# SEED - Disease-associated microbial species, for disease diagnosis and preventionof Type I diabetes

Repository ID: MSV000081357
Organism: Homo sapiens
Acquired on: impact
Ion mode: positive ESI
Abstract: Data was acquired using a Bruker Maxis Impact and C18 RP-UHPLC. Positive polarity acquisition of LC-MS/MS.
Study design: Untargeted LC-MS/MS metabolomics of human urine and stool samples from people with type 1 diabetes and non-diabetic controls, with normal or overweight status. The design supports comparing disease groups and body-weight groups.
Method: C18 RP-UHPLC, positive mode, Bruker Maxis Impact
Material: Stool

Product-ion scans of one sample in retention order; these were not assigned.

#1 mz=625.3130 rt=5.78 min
211.094:2 227.126:2 289.942:1 331.951:2 393.967:3 413.971:2 415.967:2 437.211:10 438.212:2 455.983:2 475.989:3 477.985:4 540.001:11 541.003:2 558.011:4 622.023:100 623.026:25 625.314:40

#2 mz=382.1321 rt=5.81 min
105.035:11 105.069:11 107.084:20 121.027:18 176.992:12 195.004:13 197.010:22 213.036:100 215.022:26 259.093:22 335.143:31 337.121:16 361.326:14 379.240:17 379.328:74 380.239:16 380.334:39 382.132:95

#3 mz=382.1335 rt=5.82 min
105.034:9 121.027:10 135.082:8 149.060:8 197.012:9 213.036:68 215.022:17 259.093:10 263.081:9 271.119:9 335.144:14 341.091:8 361.319:9 379.238:8 379.329:31 380.274:11 380.329:17 382.131:100

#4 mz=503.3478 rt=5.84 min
159.117:1 163.110:1 180.099:1 233.074:2 261.109:3 262.109:2 263.121:1 267.151:1 444.309:2 484.333:1 485.325:1 486.316:1 486.349:2 487.331:2 500.319:2 500.356:2 501.334:51 503.349:100

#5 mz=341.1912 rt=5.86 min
95.048:6 95.081:6 105.032:49 123.078:5 139.075:6 149.094:6 153.124:7 154.934:5 163.075:49 190.956:6 227.054:5 259.165:11 269.133:6 271.087:5 285.131:14 299.154:7 317.160:10 341.191:100

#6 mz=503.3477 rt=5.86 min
107.085:1 233.077:4 261.106:5 262.112:3 267.158:3 291.152:1 353.194:2 371.212:2 444.304:2 446.324:3 485.352:2 486.320:2 486.347:2 487.331:2 488.340:2 500.332:4 501.334:58 503.349:100

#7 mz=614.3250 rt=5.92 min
122.058:10 152.069:15 170.081:10 188.089:45 206.100:12 311.255:100 312.260:23 337.101:20 369.195:17 381.130:8 409.217:9 512.270:13 530.281:41 531.286:20 596.346:12 611.276:12 611.332:50 612.340:19

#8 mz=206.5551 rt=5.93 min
56.966:2 77.038:9 84.958:4 91.052:2 95.049:20 105.033:92 106.036:11 117.000:9 147.984:4 150.981:3 153.018:3 160.989:27 161.994:3 165.993:2 179.000:66 181.031:2 197.011:100 198.012:6

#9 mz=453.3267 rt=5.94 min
105.033:18 109.100:7 135.116:7 147.113:6 149.058:26 149.131:6 161.131:9 163.146:6 175.147:6 215.178:8 221.151:7 247.167:8 261.182:6 321.253:6 334.092:17 339.264:7 357.275:100 358.278:24

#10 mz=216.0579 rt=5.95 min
56.964:2 77.038:13 95.048:19 105.033:100 106.036:4 116.998:5 147.982:2 150.986:1 160.990:22 161.995:1 165.991:3 179.000:56 180.007:1 184.003:3 197.010:90 198.014:5 202.012:4

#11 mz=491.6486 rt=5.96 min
105.032:44 106.035:4 149.058:68 150.061:7 160.989:3 178.999:5 197.010:8 215.020:10 267.051:8 285.061:9 334.092:100 335.094:14 345.060:4 371.075:15 372.079:3 389.085:9 475.099:36 476.103:10

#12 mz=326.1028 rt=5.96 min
77.038:3 95.047:3 105.032:75 106.036:5 149.058:100 150.062:7 163.022:2 181.032:7 182.034:2 199.043:11 200.044:3 201.043:2 207.046:4 225.058:9 226.059:3 227.054:1 303.067:5 304.069:2

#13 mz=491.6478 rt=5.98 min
105.032:42 106.035:4 149.058:67 150.061:7 179.000:5 197.010:8 215.020:11 267.050:8 273.074:3 285.061:9 334.092:100 335.094:14 345.060:4 371.075:15 372.079:3 389.085:9 475.099:36 476.103:11

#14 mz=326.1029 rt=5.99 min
77.037:3 95.048:4 105.032:84 106.035:4 149.058:100 150.062:12 163.023:3 181.032:4 182.036:2 199.043:15 200.044:3 201.041:2 207.048:5 225.058:7 226.059:2 251.072:3 303.068:5 311.070:1

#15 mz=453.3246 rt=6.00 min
105.033:15 121.100:11 135.115:14 147.115:12 149.057:24 149.130:12 215.177:11 247.167:11 280.259:12 311.253:61 312.257:12 337.247:36 339.263:13 355.257:56 356.262:12 357.274:100 358.277:23 373.268:13

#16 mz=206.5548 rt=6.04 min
56.964:3 77.037:18 95.048:17 104.992:1 105.033:100 106.037:6 116.999:6 147.982:3 160.990:29 165.991:2 168.994:2 179.000:59 180.004:5 184.000:3 197.010:80 198.013:6 199.044:3 202.010:2

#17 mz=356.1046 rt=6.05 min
95.047:2 105.032:76 106.036:5 149.058:100 150.061:7 160.989:6 163.026:3 178.999:14 181.035:3 197.009:22 198.011:3 215.020:37 233.030:2 267.050:9 285.062:12 293.066:2 311.076:18 337.200:2

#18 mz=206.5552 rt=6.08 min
77.039:11 84.959:12 95.048:14 98.984:7 105.033:100 116.999:8 128.986:7 150.121:5 155.038:13 160.989:17 179.000:57 185.044:8 191.056:11 197.010:78 198.013:6 199.056:6 202.013:5 203.057:7

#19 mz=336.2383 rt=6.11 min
105.032:100 106.035:12 149.059:81 150.063:36 151.062:12 160.989:14 179.000:27 197.010:46 215.021:86 217.071:10 229.075:10 231.091:10 245.068:9 247.081:17 247.121:13 265.128:15 267.051:16 285.062:24

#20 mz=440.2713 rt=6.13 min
149.057:17 180.988:16 215.020:11 229.074:6 231.091:6 233.072:6 247.083:8 267.054:6 268.259:25 285.068:8 299.255:100 300.257:25 353.192:6 371.206:10 373.221:10 399.067:9 438.194:6 438.275:6

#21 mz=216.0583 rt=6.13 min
56.964:4 77.038:11 93.072:3 95.047:19 105.032:97 106.037:7 116.999:6 121.026:11 153.020:4 155.037:3 160.990:26 165.993:4 171.031:6 179.000:59 189.045:10 197.009:100 198.014:7 213.077:3

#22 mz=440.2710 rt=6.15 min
95.085:6 105.035:9 149.058:11 155.009:8 180.986:10 215.019:6 247.082:7 268.262:18 299.254:100 300.259:23 337.202:12 355.211:38 356.214:9 371.205:12 373.221:78 374.225:18 391.230:25 399.070:9

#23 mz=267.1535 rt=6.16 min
105.039:7 117.001:5 121.099:8 146.997:5 160.987:10 163.023:7 179.001:19 180.004:5 197.010:37 215.021:51 247.081:8 249.143:30 265.136:6 267.153:100

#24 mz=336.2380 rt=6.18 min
81.068:14 83.083:15 95.046:14 95.084:30 105.033:100 149.058:66 150.061:16 161.130:20 197.010:41 211.062:20 215.019:56 217.072:18 229.073:28 231.085:25 247.082:57 261.097:31 267.049:25 325.201:24

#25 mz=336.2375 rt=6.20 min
95.084:30 105.032:100 109.100:26 149.058:76 160.990:21 179.001:36 197.010:46 215.020:55 217.070:29 229.073:52 231.086:32 233.064:18 243.087:19 247.083:72 261.098:39 267.053:23 285.059:26 319.189:25

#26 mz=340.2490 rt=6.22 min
81.068:4 105.032:22 135.115:5 163.075:17 197.011:6 199.061:4 215.017:4 313.171:4 337.102:10 338.103:100 338.226:4 340.249:27

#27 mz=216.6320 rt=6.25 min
77.039:6 95.047:8 98.974:6 105.032:59 106.031:7 110.973:6 160.990:21 177.043:7 178.999:53 180.004:6 187.063:6 189.042:9 197.010:83 198.013:6 205.075:6 207.052:8 213.077:8 215.020:100

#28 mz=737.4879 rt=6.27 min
243.137:1 337.099:3 338.098:1 407.141:2 421.176:1 421.218:1 421.250:1 423.167:1 423.225:1 674.282:1 675.294:1 734.299:2 734.452:1 735.318:1 735.472:4 737.488:100

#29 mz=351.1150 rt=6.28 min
93.070:5 105.034:5 107.087:4 161.131:4 211.064:5 229.072:11 231.049:5 233.069:9 245.066:5 247.083:6 249.058:4 301.173:4 311.186:10 329.190:6 333.191:4 349.191:6 349.232:5 351.116:100

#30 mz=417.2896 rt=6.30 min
106.048:14 116.033:7 119.084:6 133.063:12 135.114:7 145.058:31 149.057:7 161.129:5 163.070:9 237.217:22 247.083:5 266.242:8 329.193:6 369.188:6 371.206:5 414.265:13 415.240:26 415.294:100

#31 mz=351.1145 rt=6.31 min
105.032:2 133.100:2 149.057:1 161.099:1 165.088:2 195.027:1 215.021:3 231.087:2 233.067:2 247.082:3 267.056:1 277.130:2 311.182:5 329.196:4 343.171:1 349.170:1 349.192:2 351.115:100

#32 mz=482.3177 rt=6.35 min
110.058:12 145.099:35 147.114:11 149.130:19 199.144:14 201.161:12 309.253:100 310.257:25 311.255:14 337.249:18 355.258:57 356.260:14 401.299:14 419.311:15 429.290:12 447.300:18 465.311:17 482.316:12

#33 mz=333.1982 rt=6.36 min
83.086:2 85.101:3 95.084:3 105.032:29 106.035:5 149.058:100 150.061:14 163.070:3 197.008:3 201.087:2 215.016:7 227.053:2 229.071:3 245.061:3 247.082:3 331.181:11 333.197:10

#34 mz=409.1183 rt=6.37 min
109.099:4 119.084:5 121.101:6 137.093:4 147.116:5 215.019:5 245.066:6 311.183:4 329.196:6 347.207:5 365.159:8 367.174:6 374.304:5 387.154:7 405.154:17 407.138:7 407.246:5 409.119:100

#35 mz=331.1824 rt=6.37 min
91.051:4 95.082:2 105.032:38 116.984:3 119.048:23 120.053:4 128.985:2 149.057:100 150.060:15 163.073:32 164.076:4 189.037:2 197.012:4 215.020:3 247.087:3 311.186:5 329.194:6 331.182:15

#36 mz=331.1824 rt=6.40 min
95.048:3 95.083:3 105.031:36 119.047:6 149.057:100 150.061:14 156.135:3 163.073:6 197.010:5 209.067:3 215.018:3 235.085:3 243.082:2 264.012:3 282.027:7 311.186:3 329.198:6 331.183:32

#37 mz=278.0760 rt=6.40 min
100.991:9 105.033:100 106.036:12 109.100:8 118.998:9 136.928:19 145.015:11 149.059:32 154.937:19 160.989:18 163.025:41 172.949:21 178.999:21 181.037:25 197.009:46 215.019:79 233.031:8 267.051:11

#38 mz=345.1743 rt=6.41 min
85.064:2 95.083:3 105.032:21 106.034:3 126.044:2 130.998:2 158.981:3 163.073:25 209.066:7 215.040:8 233.049:16 259.082:2 289.114:52 345.175:100

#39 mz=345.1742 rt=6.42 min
105.032:31 149.059:3 158.981:3 163.073:28 164.079:3 203.057:4 215.016:3 215.042:8 233.052:16 255.220:3 289.112:48 290.115:6 345.174:100

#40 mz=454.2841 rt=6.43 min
85.099:2 98.982:2 135.115:2 155.008:7 173.017:2 239.234:3 282.275:15 283.278:2 313.268:100 314.272:25 351.178:2 365.153:2 387.145:4 405.154:9 406.157:2 423.165:4 447.178:2 452.338:2

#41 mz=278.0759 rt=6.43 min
95.048:10 100.987:11 105.032:100 113.057:11 136.930:14 137.008:11 145.015:19 149.057:35 154.939:19 160.990:14 163.025:37 172.950:13 179.000:44 181.036:31 190.960:15 197.009:63 215.019:95 234.946:9

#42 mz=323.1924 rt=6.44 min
95.085:1 98.983:1 105.032:1 109.002:11 121.100:2 136.997:100 138.003:3 155.007:12 167.084:1 189.042:1 197.009:2 211.071:5 215.020:3

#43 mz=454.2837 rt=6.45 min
81.069:2 85.099:2 95.082:3 98.983:2 121.099:2 155.008:6 173.018:2 216.058:2 239.231:5 282.274:15 283.279:3 313.268:100 314.271:22 315.275:3 387.144:2 405.153:5 406.161:2 423.169:2

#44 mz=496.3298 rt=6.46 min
86.096:5 104.105:24 105.107:3 124.998:6 149.058:6 163.071:5 165.091:3 184.070:100 185.072:5 258.104:4 261.106:5 313.267:6 325.269:6 423.163:3 447.173:3 478.323:4 493.284:3 496.328:21

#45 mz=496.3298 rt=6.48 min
86.094:7 104.105:26 124.998:6 149.056:2 163.072:3 184.071:100 185.074:7 233.075:2 258.102:2 261.105:4 313.269:5 325.265:2 405.154:4 447.170:3 478.318:6 493.270:2 493.307:2 496.332:21

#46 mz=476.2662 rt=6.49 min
165.090:15 233.072:6 369.133:12 387.144:31 388.148:6 405.152:100 406.155:17 407.154:8 409.151:5 423.165:37 424.168:12 425.158:6 433.220:11 456.339:5 473.285:13 473.331:14 474.290:8 474.345:22

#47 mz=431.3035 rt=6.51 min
106.047:49 116.031:19 135.114:17 145.058:100 161.129:18 163.070:26 251.233:20 253.193:15 255.204:22 273.217:43 280.260:28 298.270:18 387.147:30 395.286:15 405.152:40 413.293:15 423.165:23 429.307:30

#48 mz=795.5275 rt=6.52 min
133.084:1 337.101:1 365.131:3 366.132:1 453.283:4 454.290:1 792.451:2 792.949:1 793.456:2 793.957:1 795.527:100

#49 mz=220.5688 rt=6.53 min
77.036:12 95.048:11 105.032:68 106.034:7 116.998:5 157.014:2 160.987:17 178.999:42 180.001:2 197.009:62 198.010:4 199.047:2 202.009:3 203.050:2 215.019:100 216.022:5 217.017:2 219.009:2

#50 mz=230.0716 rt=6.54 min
56.966:2 77.037:7 95.047:10 105.032:73 106.036:3 116.998:5 147.979:1 160.988:22 165.991:2 178.998:41 180.001:3 184.002:2 196.969:1 197.009:69 198.012:2 199.011:1 215.019:100 216.023:4

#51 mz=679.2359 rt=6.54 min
335.187:1 335.213:2 337.098:100 338.101:21 339.103:2 353.193:1 365.129:61 366.132:15 367.134:2

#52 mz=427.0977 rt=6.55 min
105.031:100 106.034:10 145.057:12 160.987:18 163.071:64 164.077:9 165.085:5 178.999:28 197.008:52 215.018:84 255.049:7 295.080:7 323.071:5 365.128:23 399.105:20 417.113:10 419.171:7 427.099:69

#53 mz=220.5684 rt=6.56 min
56.966:3 77.037:10 95.047:16 105.032:84 106.035:7 116.999:5 150.982:7 160.988:30 161.991:3 165.987:4 168.989:4 178.998:45 179.999:3 197.008:83 198.010:5 202.014:3 215.018:100 216.021:9

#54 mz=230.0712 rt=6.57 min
56.965:2 77.038:7 95.046:7 105.032:71 106.035:2 116.999:3 160.987:18 161.992:1 165.991:2 178.998:41 180.003:2 184.002:2 197.008:70 198.014:2 215.018:100 216.021:3 220.028:1

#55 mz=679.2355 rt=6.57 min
335.207:1 337.098:100 338.101:21 339.102:3 365.128:58 366.132:14 367.134:2 676.387:4 676.887:3 677.390:2

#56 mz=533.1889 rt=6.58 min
105.031:97 106.035:7 163.072:72 164.076:9 178.998:4 197.008:8 215.019:11 341.062:3 359.072:5 362.121:72 363.123:11 399.103:10 503.127:100 504.130:33 505.135:6 521.136:10 522.137:4 531.349:20

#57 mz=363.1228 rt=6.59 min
77.037:2 91.054:1 95.047:5 105.031:100 106.035:11 160.988:5 163.072:39 164.076:10 178.999:10 197.008:18 198.012:3 215.018:28 216.022:2 233.026:1 237.039:1 255.050:2 359.073:1 361.228:1

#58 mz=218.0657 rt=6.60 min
77.037:15 95.047:15 105.031:86 117.000:10 150.981:9 160.988:27 161.993:5 178.999:48 189.037:5 197.008:70 198.014:6 215.018:100

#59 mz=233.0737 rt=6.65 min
77.036:12 95.047:9 105.032:71 106.035:8 116.999:4 147.984:3 160.988:27 178.998:55 197.008:90 198.015:6 199.014:2 213.077:3 215.018:100 216.022:10 229.069:3

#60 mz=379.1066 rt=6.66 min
91.052:2 105.032:72 106.036:10 149.057:4 163.072:100 164.076:10 178.995:3 215.015:4 229.070:2 245.065:3 319.185:7 335.188:3 337.163:3 337.199:24 338.204:4 355.210:7 377.234:3 377.305:4

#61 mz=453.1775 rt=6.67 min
89.057:4 105.030:4 111.043:3 145.118:2 149.058:2 154.929:2 155.067:15 156.071:2 157.082:2 163.129:6 217.104:3 313.153:4 317.190:3 331.143:10 332.145:3 337.197:2 451.280:2 453.177:100

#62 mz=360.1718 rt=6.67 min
77.037:1 95.047:2 105.031:95 106.034:7 160.989:3 163.072:100 164.075:8 178.998:6 197.008:10 215.018:13

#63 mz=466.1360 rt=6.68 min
105.031:64 145.014:9 149.057:31 163.024:25 163.072:23 178.998:15 181.034:20 197.009:12 215.019:32 267.049:14 285.059:22 293.029:8 295.066:100 296.068:11 311.037:25 399.104:11 419.168:14 427.096:12

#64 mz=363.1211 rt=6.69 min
77.037:3 95.047:3 105.031:100 106.034:14 160.988:5 163.072:52 164.075:16 165.077:2 178.998:11 197.008:19 198.010:2 215.017:26 216.021:3 243.094:7 255.048:2 319.040:2 341.063:2 359.071:2

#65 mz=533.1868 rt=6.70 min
105.031:90 106.034:8 163.072:100 164.075:12 178.997:5 197.008:9 215.017:13 301.102:31 362.119:86 363.121:12 381.091:15 399.102:48 400.105:12 503.124:93 504.128:28 505.130:6 521.134:29 522.138:9

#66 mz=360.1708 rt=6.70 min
77.036:1 95.047:2 105.031:100 106.034:8 160.987:3 163.072:94 164.075:8 178.997:7 197.007:11 215.017:16 216.021:1 255.048:1

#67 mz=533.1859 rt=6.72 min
105.031:95 106.034:8 163.071:100 164.075:11 178.997:5 197.007:9 215.017:14 301.101:29 362.118:84 363.122:11 381.091:16 399.100:48 400.104:11 503.124:95 504.127:32 505.128:6 521.133:30 522.136:8

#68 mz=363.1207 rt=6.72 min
77.037:2 95.046:4 105.031:100 106.034:15 160.987:5 163.071:48 164.075:16 178.998:11 197.007:20 198.010:2 215.017:27 216.020:2 243.093:7 255.047:2 295.079:1 319.038:2 341.061:1 359.070:1

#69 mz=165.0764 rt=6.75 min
77.036:22 95.046:28 96.049:2 105.032:100 106.035:10 163.071:1

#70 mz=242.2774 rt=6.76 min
77.038:5 95.047:10 105.031:71 106.033:7 116.998:4 150.980:6 160.988:15 163.071:6 178.998:39 180.001:4 197.007:66 198.011:9 201.001:3 215.018:100 216.020:9 233.027:6 239.028:4 242.278:4

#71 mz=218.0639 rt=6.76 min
77.036:14 95.047:18 105.030:88 106.046:5 116.997:5 147.980:4 150.981:11 160.986:16 168.990:6 178.996:38 183.997:4 197.006:64 198.010:8 215.017:100 216.018:7

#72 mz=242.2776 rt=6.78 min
77.036:5 95.046:6 105.031:81 106.035:6 116.995:5 150.982:2 160.986:25 163.069:5 178.996:41 180.001:2 197.007:60 198.012:9 215.017:100 216.018:8 219.011:2 233.026:6 239.027:4 242.279:4

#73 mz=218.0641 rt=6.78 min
77.036:9 95.046:14 105.031:100 116.996:4 150.980:7 160.988:21 168.989:7 178.997:47 183.999:8 193.012:4 196.980:4 197.008:72 198.015:5 199.064:4 215.017:94 216.019:7

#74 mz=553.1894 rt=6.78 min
89.057:2 105.030:5 106.047:2 121.061:2 133.082:3 163.070:4 333.085:25 334.088:7 337.195:2 362.124:1 399.099:2 431.153:16 432.154:3 549.972:2 550.320:3 551.308:8 551.642:7 553.189:100
